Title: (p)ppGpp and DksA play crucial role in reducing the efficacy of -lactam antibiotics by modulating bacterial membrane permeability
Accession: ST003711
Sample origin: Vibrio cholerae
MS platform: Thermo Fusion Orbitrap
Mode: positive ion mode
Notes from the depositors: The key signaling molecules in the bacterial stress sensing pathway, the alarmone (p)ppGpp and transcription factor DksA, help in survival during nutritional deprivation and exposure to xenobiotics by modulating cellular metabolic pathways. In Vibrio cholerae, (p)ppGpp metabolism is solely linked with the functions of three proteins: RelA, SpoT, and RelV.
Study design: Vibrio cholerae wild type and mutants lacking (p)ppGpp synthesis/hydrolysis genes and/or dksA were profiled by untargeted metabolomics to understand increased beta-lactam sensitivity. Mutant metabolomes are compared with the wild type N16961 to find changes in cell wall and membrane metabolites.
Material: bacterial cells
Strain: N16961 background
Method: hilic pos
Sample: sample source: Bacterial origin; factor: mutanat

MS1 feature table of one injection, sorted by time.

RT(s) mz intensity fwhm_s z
1255 185.1649 1.7e4 30 -
1257 182.1903 1.1e4 20 -
1257 212.1183 8.2e3 18 -
1257 371.1015 4.5e3 18 -
1259 203.0811 6.3e3 16 -
1259 750.3362 4.5e3 16 -
1259 425.6632 4.4e3 35 -
1260 89.0598 5.5e3 27 -
1260 197.8733 5.2e3 41 -
1260 808.7390 5.0e3 30 -
1260 276.1959 4.5e3 12 -
1262 629.4896 6.7e3 110 -
1262 310.2600 5.3e3 94 -
1262 394.3532 5.2e3 21 -
1264 212.1758 1.7e4 48 -
1266 206.1540 6.8e3 27 -
1267 721.3933 6.1e3 138 -
1267 240.8663 4.6e3 11 -
1269 273.1672 5.9e3 46 -
1269 706.3532 4.9e3 27 -
1269 306.2720 4.8e3 43 -
1269 101.0962 4.6e3 14 -
1271 192.1747 5.8e3 30 -
1271 232.1445 4.8e3 39 -
1271 308.2333 4.7e3 23 -
1271 152.8883 4.5e3 25 -
1273 155.1543 6.4e3 35 -
1275 770.3043 5.1e3 37 -
1275 246.1601 5.0e3 35 -
1278 717.3986 6.1e3 89 -
1278 364.3422 5.2e3 113 -
1278 342.6831 4.5e3 16 -
1280 766.3096 5.2e3 27 -
1280 286.2377 4.6e3 16 -
1282 606.4652 5.7e3 99 -
1282 134.0635 5.5e3 89 -
1282 627.4922 5.2e3 69 -
1283 441.6373 6.2e3 110 -
1283 674.4061 6.0e3 112 -
1283 524.5438 4.4e3 48 -
1285 157.1336 5.5e3 34 -
1285 198.1601 5.2e3 57 -
1285 290.2771 4.8e3 16 -
1287 192.1383 1.2e4 53 -
1287 583.5103 5.3e3 69 -
1287 705.4192 4.5e3 43 -
1290 178.1227 2.9e4 57 1
1290 394.3468 5.6e3 188 -
1290 494.5661 4.9e3 20 -
1292 351.3299 5.3e3 21 -
1292 274.2741 4.8e3 37 -
1292 491.2684 4.5e3 20 -
1292 310.2598 4.5e3 12 -
1296 750.3360 5.6e3 16 -
1296 89.0598 4.4e3 27 -
1298 388.3423 6.6e3 46 -
1298 586.4968 6.5e3 55 -
1298 320.7223 5.6e3 18 -
1298 510.5669 5.3e3 18 -
1298 614.4842 4.6e3 39 -
1299 101.1075 6.2e3 105 -
1299 268.1041 5.7e3 28 -
1299 474.2682 5.0e3 14 -
1299 945.2873 5.0e3 16 -
1301 384.6964 6.2e3 27 -
1301 388.7314 5.6e3 66 -
1305 473.2648 1.7e4 39 -
1305 659.4401 5.8e3 78 -
1306 184.1445 3.4e4 112 -
1306 144.1213 4.4e3 12 -
1308 705.4194 4.8e3 51 -
1308 512.5641 4.6e3 27 -
1308 464.6614 4.5e3 48 -
1308 326.2538 4.4e3 66 -
1308 832.2400 4.4e3 21 -
1310 151.0965 6.1e3 23 -
1310 367.7047 4.6e3 37 -
1310 712.3455 4.4e3 14 -
1312 215.1254 5.9e3 28 -
1312 425.6631 5.4e3 39 -
1312 994.0991 4.5e3 32 -
1314 436.6339 5.2e3 27 -
1314 525.2809 4.6e3 28 -
1314 891.4495 4.5e3 35 -
1315 200.1839 5.0e3 34 -
1315 663.4356 4.6e3 21 -
1317 178.1339 1.1e4 30 -
1317 888.4156 5.0e3 18 -
1317 799.7429 4.8e3 35 -
1319 257.2475 5.0e3 94 -
1319 511.1942 4.5e3 30 -
1319 329.7646 4.4e3 124 -
1321 143.1180 5.2e4 110 -
1321 81.0449 4.4e3 37 -
1322 973.1693 7.6e3 18 -
1322 388.7314 4.7e3 32 -
1324 567.5364 6.3e3 37 -
1324 570.4577 5.1e3 28 -
1324 221.1384 4.5e3 66 -
1326 703.4218 5.0e3 41 -
